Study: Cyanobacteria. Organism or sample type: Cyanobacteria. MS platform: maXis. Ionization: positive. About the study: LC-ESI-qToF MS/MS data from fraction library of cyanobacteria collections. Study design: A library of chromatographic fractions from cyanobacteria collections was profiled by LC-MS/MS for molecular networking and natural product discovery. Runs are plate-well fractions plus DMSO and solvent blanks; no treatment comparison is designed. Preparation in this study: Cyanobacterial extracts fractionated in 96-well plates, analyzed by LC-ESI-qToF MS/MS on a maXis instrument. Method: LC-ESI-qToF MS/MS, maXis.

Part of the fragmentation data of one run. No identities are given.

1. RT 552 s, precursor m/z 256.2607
50.9987|0.02
120.9861|0.03
124.0435|0.03
129.1486|0.02
144.1457|0.04
184.1181|0.03
188.9781|0.03
193.1262|0.04
195.9269|0.04
238.2510|0.07
239.2557|0.03
256.2628|1.00

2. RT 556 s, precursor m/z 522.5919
141.1769|0.03
184.8886|0.03
191.1024|0.03
194.9920|0.03
222.9275|0.04
228.2330|0.04
270.3129|0.04
273.0049|0.05
306.9055|0.03
339.2872|0.04
362.9375|0.03
385.9601|0.04
388.8391|0.03
388.8705|0.04
399.3877|0.05
413.2593|0.03
433.9591|0.04
457.2987|0.03
482.0926|0.03
489.5056|0.04
501.2790|0.03
507.4692|0.03
519.2922|0.03
519.8275|0.03
520.3585|0.03
520.5768|0.03
521.0840|0.03
522.5946|1.00

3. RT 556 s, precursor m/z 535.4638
135.0495|0.05
172.0441|0.05
207.1019|0.04
235.1241|0.06
264.2667|0.05
264.9206|0.10
265.9744|0.07
268.2903|0.05
301.8364|0.06
314.8425|0.07
317.2058|0.05
341.0013|0.04
362.9451|0.05
371.2306|0.04
385.9015|0.06
409.2275|0.05
432.2776|0.05
441.7589|0.05
447.1250|0.05
449.2442|0.05
453.7947|0.04
491.3036|0.05
492.9769|0.06
497.3567|0.04
532.1094|0.04
532.5550|0.03
533.2982|0.04
535.4641|1.00

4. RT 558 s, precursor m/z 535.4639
179.1349|0.07
202.0833|0.05
215.0847|0.05
235.1209|0.05
264.2633|0.05
265.2931|0.05
280.8602|0.05
284.2858|0.05
288.9150|0.05
306.0692|0.08
330.9624|0.05
338.9205|0.05
350.8951|0.05
424.5006|0.06
434.9876|0.05
451.3555|0.06
466.9198|0.05
467.9309|0.07
489.0782|0.05
490.8050|0.05
506.7025|0.05
507.2985|0.07
519.5277|0.07
531.9484|0.07
532.8484|0.07
533.3125|0.06
533.3627|0.06
535.4677|1.00

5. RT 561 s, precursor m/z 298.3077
106.0744|0.05
161.0961|0.06
170.0997|0.04
184.8940|0.05
185.1404|0.04
185.8939|0.06
189.1287|0.06
207.0848|0.04
220.9323|0.06
233.0658|0.04
239.2373|0.05
256.2621|1.00
256.7103|0.04
257.2644|0.17
258.2631|0.04
279.2285|0.05
296.2646|0.07
296.2989|0.05
298.3066|0.20

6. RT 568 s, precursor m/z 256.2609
110.1089|0.05
111.1115|0.03
120.9357|0.05
173.1631|0.04
175.9713|0.05
187.9890|0.05
188.9780|0.09
190.0438|0.04
217.1122|0.04
220.9115|0.04
222.1407|0.04
237.9798|0.04
238.1917|0.05
238.2607|0.05
240.0412|0.03
256.2632|1.00

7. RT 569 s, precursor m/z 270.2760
102.0891|0.04
122.0633|0.05
155.1082|0.05
164.1109|0.06
185.1321|0.05
207.2136|0.04
223.2069|0.05
230.2216|0.05
251.2034|0.03
252.2738|0.04
268.1957|0.04
270.2794|1.00

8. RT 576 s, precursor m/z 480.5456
115.1117|0.04
131.0714|0.05
224.0671|0.06
226.9331|0.04
254.2534|0.05
254.2820|0.04
256.2968|0.05
263.1163|0.04
270.3185|0.04
277.1374|0.04
283.1698|0.05
288.9322|0.04
301.1385|0.04
303.0513|0.05
320.3327|0.04
331.1474|0.05
372.2168|0.04
390.0371|0.04
424.3288|0.04
427.8452|0.05
441.2865|0.04
441.3327|0.04
447.0732|0.05
458.3847|0.06
463.7948|0.04
477.3330|0.04
478.2317|0.04
480.5478|1.00

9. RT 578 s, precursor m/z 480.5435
135.0680|0.06
146.9934|0.07
217.1210|0.08
230.9438|0.05
243.9420|0.07
298.3130|0.07
312.1960|0.05
337.3397|0.07
344.1394|0.06
349.1787|0.05
370.1844|0.06
385.1628|0.08
409.3240|0.05
411.1702|0.05
441.3824|0.06
450.3837|0.05
478.5043|0.09
479.0247|0.04
480.5481|1.00

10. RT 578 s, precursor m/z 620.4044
166.0901|0.18
282.3062|0.13
289.1079|0.14
409.2556|0.13
487.8644|0.15
497.1391|0.12
517.2215|0.12
527.1445|0.12
549.4852|0.12
556.8591|0.12
584.8733|0.13
600.5517|0.11
616.2794|0.12
617.4301|0.17
617.5052|0.14
618.4128|0.14
620.4077|1.00

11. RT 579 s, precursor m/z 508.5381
125.1386|0.07
226.9493|0.04
238.9017|0.04
240.2786|0.04
252.8810|0.04
256.2622|0.04
257.2658|0.04
260.8965|0.04
284.3160|0.05
308.8783|0.05
312.3225|0.04
326.8370|0.06
328.1949|0.05
366.1061|0.04
373.0539|0.05
382.8228|0.04
385.2408|0.05
395.2737|0.04
405.2754|0.04
438.2103|0.06
439.1570|0.04
450.6792|0.05
466.9714|0.04
484.2489|0.06
494.4978|0.04
505.3595|0.05
505.4552|0.04
508.5424|1.00

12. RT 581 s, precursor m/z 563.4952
158.9616|0.06
175.1696|0.06
216.9187|0.05
226.9511|0.15
235.1336|0.12
242.9266|0.05
282.2861|0.05
288.9193|0.07
289.9138|0.06
294.9380|0.10
299.2968|0.06
312.8715|0.05
355.8558|0.06
356.8980|0.05
358.9673|0.05
362.9271|0.15
373.8770|0.05
381.2746|0.05
381.3135|0.05
430.9128|0.25
473.3060|0.06
475.3648|0.06
560.1276|0.05
561.1219|0.05
561.2916|0.05
561.3931|0.08
561.4829|0.13
563.4992|1.00

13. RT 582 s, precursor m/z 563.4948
152.0672|0.08
158.9618|0.17
158.9888|0.08
181.1998|0.09
215.1140|0.07
220.9336|0.16
226.9470|0.11
238.1425|0.08
276.9252|0.08
281.2973|0.08
282.2694|0.07
288.9387|0.07
290.9109|0.07
294.9355|0.09
298.1549|0.10
298.3405|0.07
357.9048|0.08
425.0544|0.08
430.9063|0.18
493.0209|0.07
495.8591|0.07
498.9022|0.07
513.4310|0.08
520.5852|0.07
560.3821|0.07
560.4198|0.07
561.3152|0.09
563.5002|1.00

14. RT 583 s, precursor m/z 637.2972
147.1116|0.08
191.1345|0.08
203.0237|0.09
226.9499|0.21
251.2538|0.08
274.1437|0.08
280.1103|0.08
362.9200|0.19
363.0170|0.08
407.2169|0.08
422.3016|0.08
430.9112|0.23
432.9292|0.08
445.2373|0.17
476.2635|0.08
486.2209|0.12
499.2134|0.09
503.2413|0.17
515.2610|0.08
559.2672|0.31
560.2762|0.10
617.4062|0.09
619.1976|0.08
619.2842|0.12
619.3413|0.09
620.2945|0.22
634.4454|0.09
637.2986|1.00

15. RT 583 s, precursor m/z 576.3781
158.0867|0.08
166.0849|0.07
220.9292|0.07
226.9518|0.08
232.1369|0.09
238.9140|0.07
268.9066|0.06
275.0737|0.06
306.8984|0.07
315.3369|0.06
419.3010|0.06
439.2400|0.09
440.8181|0.06
483.5048|0.06
508.8283|0.05
519.3327|0.06
544.5438|0.06
551.6910|0.07
563.3209|0.06
565.3993|0.06
565.8792|0.07
573.5143|0.06
573.8842|0.05
574.3422|0.06
574.4075|0.12
576.3798|1.00

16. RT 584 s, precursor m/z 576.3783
134.9986|0.07
158.9637|0.07
226.9480|0.06
227.9473|0.08
235.1485|0.08
274.2195|0.09
304.9074|0.08
327.2546|0.07
345.8435|0.11
386.3823|0.08
417.3635|0.08
457.2262|0.07
492.5615|0.07
507.1462|0.10
531.5584|0.08
565.3965|0.07
566.9118|0.10
569.3073|0.07
573.4037|0.18
573.8606|0.10
573.9282|0.09
574.3422|0.08
574.3970|0.09
574.4471|0.09
576.3847|1.00

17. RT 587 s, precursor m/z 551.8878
173.1526|1.00
174.1544|0.38
187.1848|0.42
188.1063|0.43
262.2590|0.58
288.9894|0.41
313.1637|0.46
354.8653|0.46
369.2735|0.38
414.8829|0.39
439.1482|0.51
463.8544|0.47
479.2387|0.40
496.4824|0.59
509.9856|0.48
518.3444|0.49
527.9991|0.92
528.9730|0.38
541.0014|0.54
543.3805|0.99
543.8809|0.54
544.3718|0.39
548.8246|0.55
549.3562|0.66
549.4468|0.48
549.4814|0.55
550.3642|0.41
551.8928|0.45

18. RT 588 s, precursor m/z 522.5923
98.0617|0.02
135.1165|0.02
184.8856|0.02
185.8802|0.02
217.0594|0.02
256.2627|0.02
265.1699|0.03
270.3161|0.05
271.3139|0.02
272.3245|0.02
279.0122|0.02
289.1891|0.02
312.3366|0.02
317.9007|0.02
320.8783|0.02
331.0710|0.02
361.3429|0.02
366.2852|0.02
431.2807|0.02
453.8026|0.02
456.8219|0.02
456.9623|0.02
465.7552|0.02
498.4799|0.04
504.1836|0.02
519.5776|0.02
520.5844|0.04
522.5953|1.00

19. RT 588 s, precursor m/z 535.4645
133.0839|0.05
184.8885|0.05
201.8684|0.04
251.1087|0.05
260.8773|0.04
263.2807|0.05
269.0176|0.04
284.3093|0.05
290.2357|0.04
311.1700|0.04
349.2344|0.05
381.7955|0.06
463.2588|0.05
465.2098|0.05
470.1506|0.04
493.1578|0.05
512.7953|0.04
532.3530|0.12
532.5195|0.09
532.8535|0.16
532.9219|0.05
533.1517|0.04
533.3223|0.09
533.3622|0.15
533.5042|0.04
533.8660|0.06
535.4669|1.00

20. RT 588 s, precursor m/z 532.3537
158.9662|0.07
199.1237|0.09
210.1141|0.07
226.9476|0.06
235.1332|0.08
250.1824|0.08
262.9241|0.06
320.1259|0.06
323.0988|0.07
341.3466|0.06
366.1785|0.06
391.2050|0.07
396.9214|0.06
399.9047|0.07
430.9088|0.06
451.3470|0.06
465.2126|0.10
465.2828|0.08
466.2535|0.07
504.7334|0.09
505.4624|0.07
507.2851|0.06
510.3152|0.06
529.3768|0.07
529.8712|0.08
530.3754|0.06
530.5228|0.30
532.3527|1.00

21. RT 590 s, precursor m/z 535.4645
104.0631|0.04
184.8859|0.04
226.9544|0.03
249.1543|0.05
251.8000|0.04
262.8968|0.04
327.1792|0.04
329.2399|0.05
330.2606|0.03
344.2171|0.03
353.9065|0.04
446.0526|0.04
453.2859|0.04
465.2238|0.05
466.7610|0.04
494.5070|0.04
523.4592|0.04
531.1000|0.04
532.3524|0.28
532.8598|0.23
533.3697|0.08
533.5169|0.03
533.8655|0.05
535.4690|1.00

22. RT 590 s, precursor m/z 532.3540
158.9613|0.09
222.1408|0.10
226.9490|0.09
254.1465|0.10
274.7043|0.10
291.7976|0.07
308.8932|0.08
346.7436|0.08
350.2544|0.09
377.2210|0.09
396.7195|0.09
402.6877|0.08
408.7728|0.07
453.7878|0.08
457.3286|0.07
465.2193|0.13
466.2882|0.09
468.8616|0.08
493.0168|0.07
521.3577|0.08
521.8622|0.08
529.3036|0.17
529.8853|0.09
530.3251|0.12
530.3896|0.19
530.5292|0.50
532.3552|1.00

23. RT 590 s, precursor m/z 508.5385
102.0650|0.08
107.0853|0.07
159.9640|0.08
185.1105|0.07
190.8953|0.09
219.2143|0.07
237.1425|0.08
239.1326|0.06
256.2619|0.16
268.2871|0.06
270.3119|0.06
272.7813|0.06
279.2119|0.08
284.2929|0.06
303.1205|0.06
306.8951|0.07
323.2458|0.06
334.2946|0.06
341.9979|0.06
376.3209|0.06
439.1455|0.07
441.2827|0.07
455.4538|0.06
485.9719|0.07
493.4499|0.07
505.5209|0.06
506.3625|0.06
508.5452|1.00

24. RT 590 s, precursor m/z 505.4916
138.1266|0.68
175.1066|0.75
193.0350|0.70
226.9510|0.75
236.1629|0.94
256.2580|0.67
282.9454|0.67
284.2894|0.56
288.9186|0.83
306.0798|0.59
306.3166|0.63
320.8707|0.62
340.3621|1.00
371.1631|0.78
388.8564|0.59
390.0999|0.63
441.3389|0.38
455.4581|0.51
455.8147|0.60
460.1674|0.65
463.1863|0.65
486.3932|0.56
487.4703|0.48
502.3356|0.65
503.3688|0.70
505.4896|0.62

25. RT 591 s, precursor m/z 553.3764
100.0762|0.09
117.9625|0.07
161.1340|0.07
163.0724|0.07
173.1579|0.06
200.2037|0.06
231.1647|0.09
262.2549|0.06
264.1988|0.07
284.8970|0.07
299.1765|0.08
341.3615|0.07
381.3565|0.06
420.8839|0.07
448.2914|0.06
454.0192|0.06
519.3149|0.07
530.9944|0.09
539.0224|0.07
542.4006|0.08
544.3862|0.11
548.5021|0.08
550.4896|0.08
551.3197|0.12
551.4142|0.19
551.4810|0.12
551.5336|0.09
553.3749|1.00

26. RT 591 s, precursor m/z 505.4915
165.0914|0.56
238.2502|0.64
266.2601|0.48
270.3127|0.56
284.2996|0.32
311.2896|0.45
329.2415|0.47
373.2310|0.52
388.8510|0.49
389.8602|0.48
392.3476|0.44
429.1634|0.42
433.1387|0.46
441.3068|0.42
441.3308|1.00
468.3575|0.41
480.8175|0.46
489.5012|0.53
499.3426|0.59
499.8486|0.39
502.3566|0.41
503.2727|0.52
503.3129|0.62
503.8086|0.51
505.4930|0.42

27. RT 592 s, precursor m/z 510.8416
135.1166|0.06
226.9530|0.10
239.2065|0.07
256.2600|0.06
270.3054|0.06
277.2831|0.07
285.2835|0.06
293.1629|0.06
306.8881|0.08
313.3752|0.07
372.9274|0.06
401.7617|0.09
405.7806|0.06
427.4130|0.06
439.3195|0.07
441.3302|0.07
460.4577|0.06
482.3679|0.06
490.4307|0.06
492.5440|0.13
499.3604|0.07
507.7786|0.07
508.2945|0.07
508.3438|0.07
508.5430|1.00
508.6624|0.06
509.0295|0.06
510.8460|0.60

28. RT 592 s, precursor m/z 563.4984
563.5026|1.00

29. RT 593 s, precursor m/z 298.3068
87.8669|0.04
105.0704|0.06
159.9613|0.04
184.8930|0.04
215.8823|0.04
226.1570|0.05
251.9388|0.06
256.1544|0.06
257.2405|0.04
298.3092|1.00

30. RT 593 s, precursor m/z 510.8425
117.0933|0.09
117.9819|0.10
172.1719|0.09
184.8884|0.07
204.9422|0.07
214.1459|0.09
220.9262|0.08
226.9489|0.16
240.2663|0.07
288.0935|0.08
288.9149|0.07
314.2528|0.09
331.3462|0.08
340.3141|0.08
344.1467|0.07
364.7252|0.09
378.3037|0.08
413.2550|0.08
441.3697|0.11
470.3405|0.07
477.4590|0.12
480.3808|0.07
493.2859|0.07
496.4829|0.08
507.8724|0.09
508.2582|0.07
508.5452|1.00
510.8445|0.57

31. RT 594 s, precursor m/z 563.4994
563.5024|1.00

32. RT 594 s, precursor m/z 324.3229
158.9598|0.07
184.8613|0.07
247.1413|0.05
256.9639|0.05
285.2764|0.07
286.3193|0.07
292.0761|0.07
299.8926|0.06
300.1649|0.06
306.3148|0.07
324.3242|1.00

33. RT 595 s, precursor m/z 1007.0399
226.9468|0.19
336.9228|0.08
352.8323|0.06
354.0670|0.06
362.9239|0.06
363.9349|0.08
379.7875|0.07
398.8863|0.07
424.1273|0.08
430.9041|0.06
442.3483|0.09
466.4595|0.06
466.5312|1.00
467.5365|0.44
467.7025|0.07
468.5363|0.07
469.5421|0.07
516.8862|0.07
563.5040|0.12
564.4923|0.07
580.4916|0.07
608.7087|0.06
675.4690|0.06
836.7665|0.07
869.1099|0.06
906.8127|0.07
985.7881|0.06
1001.9688|0.07

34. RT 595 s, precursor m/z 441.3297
217.1941|0.04
226.9471|0.04
227.1186|0.03
267.8044|0.04
285.2965|0.03
353.3521|0.03
371.1649|0.03
372.1674|0.02
421.0507|0.04
439.7862|0.03
441.3311|1.00

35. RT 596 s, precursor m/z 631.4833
109.1045|0.04
158.9651|0.04
226.9502|0.09
294.9366|0.03
330.2529|0.04
341.2654|0.04
360.8925|0.03
362.9251|0.08
363.9238|0.03
388.3992|0.03
418.0424|0.03
424.8899|0.03
430.9098|0.15
523.7180|0.03
536.2345|0.03
536.2852|0.03
552.0505|0.03
561.7816|0.03
563.4999|1.00
564.5050|0.30
565.5051|0.08
565.5616|0.03
566.8733|0.03
568.9316|0.03
588.4542|0.03
594.3441|0.03
616.2847|0.05
629.5355|0.03

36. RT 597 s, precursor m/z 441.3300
108.0822|0.02
133.0861|0.02
158.9636|0.02
168.0088|0.01
237.1086|0.01
260.8803|0.03
285.1722|0.01
290.2390|0.02
306.8842|0.02
354.2057|0.02
371.1612|0.02
372.9807|0.01
373.1768|0.02
374.1000|0.01
376.3668|0.01
383.7889|0.01
388.8348|0.01
417.0827|0.01
425.2469|0.02
427.2849|0.02
435.4483|0.02
437.4439|0.02
439.1480|0.02
439.3445|0.01
441.3335|1.00

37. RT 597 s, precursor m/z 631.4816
158.9655|0.05
212.0454|0.03
226.9501|0.05
288.9163|0.03
351.2044|0.03
362.9254|0.11
425.8970|0.03
428.7961|0.03
430.9199|0.05
498.8918|0.06
502.4911|0.03
505.5158|0.03
545.1102|0.03
550.1353|0.03
554.3490|0.03
562.3716|0.04
563.4986|1.00
564.5013|0.44
565.5173|0.05
565.5712|0.04
566.8768|0.03
567.9211|0.03
598.9088|0.04
614.2944|0.04
628.6422|0.03
629.3159|0.04
629.6405|0.03
629.7254|0.04

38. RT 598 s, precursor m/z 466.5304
150.0979|0.01
157.0997|0.01
158.9672|0.01
215.0992|0.02
226.9490|0.02
235.1665|0.01
242.2767|0.01
254.8245|0.01
265.0045|0.01
270.9827|0.01
280.8866|0.01
284.7892|0.01
327.9495|0.01
330.8174|0.01
339.8515|0.01
359.1933|0.01
362.9181|0.01
385.2327|0.01
401.7811|0.01
406.1249|0.01
423.3448|0.01
444.2842|0.02
447.3138|0.01
448.2908|0.01
463.3056|0.01
463.7819|0.01
464.4949|0.01
466.5338|1.00

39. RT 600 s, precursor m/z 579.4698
227.9530|0.05
254.2846|0.06
268.2930|0.06
290.7272|0.04
297.2960|0.05
304.8965|0.04
310.2400|0.05
310.9099|0.05
343.3382|0.05
349.1409|0.04
362.9229|0.07
378.8996|0.04
393.2934|0.05
430.9082|0.04
443.8058|0.05
443.8683|0.05
444.8672|0.05
488.8073|0.05
490.4781|0.05
538.0053|0.05
548.3158|0.04
573.3973|0.04
575.8112|0.04
576.3796|0.04
576.8804|0.06
577.3356|0.04
577.3691|0.04
579.4725|1.00

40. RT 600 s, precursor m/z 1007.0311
226.9505|0.13
261.1438|0.07
286.3057|0.06
339.1838|0.06
361.9895|0.07
364.3067|0.09
375.7683|0.06
378.8299|0.07
378.9151|0.06
386.2878|0.06
466.5315|1.00
467.5335|0.39
468.5381|0.19
469.3046|0.07
469.5417|0.07
469.9299|0.06
520.2802|0.07
556.8582|0.06
567.2663|0.09
577.3834|0.07
610.0494|0.06
702.8674|0.08
770.8328|0.07
797.2904|0.06
867.0980|0.07
873.7974|0.07
986.6936|0.06
1004.6534|0.06

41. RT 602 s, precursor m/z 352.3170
100.0378|0.03
177.0022|0.03
177.0473|0.03
245.7292|0.03
253.0328|0.04
268.3062|0.04
277.2231|0.03
284.8160|0.03
293.7518|0.03
294.1101|0.02
299.2587|0.03
313.2959|0.03
320.2147|0.03
321.0949|0.03
329.7395|0.03
336.3093|0.03
338.9605|0.04
349.2713|0.03
350.1934|0.07
350.3414|0.02
352.3189|1.00

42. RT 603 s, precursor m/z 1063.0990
149.1291|0.12
226.9507|0.08
250.0406|0.06
250.1413|0.08
252.8745|0.07
299.1589|0.07
362.9187|0.07
373.8921|0.06
385.1663|0.07
388.8560|0.08
421.1283|0.07
443.1104|0.06
451.8330|0.07
456.4814|0.08
462.4792|0.06
520.5799|0.07
522.2526|0.07
522.5962|1.00
523.6006|0.38
541.5132|0.11
563.5425|0.13
634.8896|0.06
794.7642|0.06
808.8806|0.08
925.7584|0.07
930.6709|0.07
983.0843|0.07
1016.3323|0.08

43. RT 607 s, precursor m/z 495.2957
122.9509|0.02
158.9661|0.02
194.9335|0.01
226.9519|0.10
270.2134|0.01
279.2448|0.01
288.9113|0.02
312.3191|0.01
315.2873|0.01
318.7883|0.02
326.8729|0.02
338.0965|0.02
358.6617|0.01
360.1465|0.02
362.9185|0.02
415.7832|0.02
443.2614|0.01
445.4554|0.02
453.7821|0.03
462.0472|0.01
462.8689|0.01
465.9353|0.01
478.3806|0.01
487.2576|0.02
491.4046|0.01
492.5486|0.04
493.4582|0.02
495.2984|1.00

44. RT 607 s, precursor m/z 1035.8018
226.9498|0.03
563.4995|1.00
564.5029|0.39
565.5048|0.12
566.5128|0.02

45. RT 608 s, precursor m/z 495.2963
204.9137|0.01
218.2543|0.01
222.0694|0.01
226.9513|0.03
227.9522|0.01
266.9000|0.01
271.7631|0.01
333.3562|0.01
340.4206|0.01
357.1446|0.01
362.9243|0.01
366.0757|0.01
366.7004|0.01
373.8231|0.01
374.0771|0.01
385.1275|0.01
395.2816|0.01
415.2316|0.01
430.9110|0.01
454.5066|0.01
461.4743|0.01
471.8150|0.01
475.3217|0.01
492.5461|0.01
493.2559|0.01
493.4657|0.01
493.5439|0.01
495.2995|1.00

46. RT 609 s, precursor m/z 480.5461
226.9508|0.06
227.1217|0.06
270.3182|0.07
274.8129|0.08
281.1671|0.10
332.7242|0.07
337.1641|0.07
343.1358|0.06
410.1537|0.07
412.8343|0.07
413.2718|0.16
414.2624|0.05
417.2820|0.08
478.5018|0.07
480.5468|1.00

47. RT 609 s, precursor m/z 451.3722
203.9804|0.05
226.9508|0.04
385.2368|0.05
413.2652|0.18
413.3399|0.05
414.2700|0.04
448.2700|0.09
449.2866|0.04
451.3729|1.00

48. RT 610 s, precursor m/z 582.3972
90.9758|0.05
132.1077|0.05
159.9639|0.05
174.9353|0.05
214.1518|0.05
226.9540|0.04
294.9437|0.04
350.7722|0.04
362.9336|0.04
363.0094|0.05
371.1653|0.04
379.9081|0.05
382.1651|0.05
414.2712|0.05
446.8886|0.04
447.9163|0.06
449.3790|0.05
465.2142|0.05
485.8049|0.05
518.9972|0.05
523.5037|0.05
541.5115|0.07
552.3083|0.07
558.4852|0.04
579.4737|0.24
580.4249|0.06
580.4800|0.18
582.3978|1.00

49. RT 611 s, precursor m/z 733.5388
126.0575|0.12
158.9630|0.24
200.9533|0.09
203.1825|0.07
226.9527|0.29
255.8806|0.10
296.9946|0.08
336.9267|0.09
356.9567|0.08
401.2909|0.08
451.3767|0.08
472.4319|0.07
478.3157|0.08
498.9121|0.08
520.4944|0.08
547.0173|0.11
556.8685|0.08
560.5376|0.07
563.5039|0.11
566.8950|0.07
591.2872|0.10
594.8445|0.08
621.3141|0.07
698.4615|0.07
699.4664|0.09
718.4689|0.08
729.4776|0.08
733.5406|1.00

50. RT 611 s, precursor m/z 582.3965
158.9557|0.05
161.0783|0.07
164.9200|0.05
170.0191|0.05
174.9353|0.05
184.0910|0.05
185.9453|0.05
226.9516|0.07
242.9265|0.05
254.2818|0.05
284.8397|0.05
330.7379|0.06
340.3105|0.05
378.9026|0.05
431.2807|0.05
446.8554|0.05
451.3656|0.05
456.8347|0.06
479.4827|0.05
505.4883|0.05
507.3613|0.05
534.4575|0.05
535.0236|0.05
541.5200|0.07
548.3398|0.06
579.4716|0.25
580.4781|0.31
582.4005|1.00

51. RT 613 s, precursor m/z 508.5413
139.0660|0.04
142.1171|0.06
151.1482|0.04
163.1510|0.05
188.0981|0.05
226.9448|0.05
254.2817|0.05
256.2628|0.11
270.3248|0.05
284.2930|0.08
285.2953|0.06
292.1579|0.05
294.9197|0.05
355.3266|0.05
406.2254|0.06
413.2814|0.05
427.2440|0.05
439.1392|0.05
441.2610|0.04
441.3195|0.05
442.2063|0.04
443.8944|0.05
469.8140|0.05
475.8943|0.07
505.3398|0.08
506.4919|0.04
506.5905|0.05
508.5429|1.00
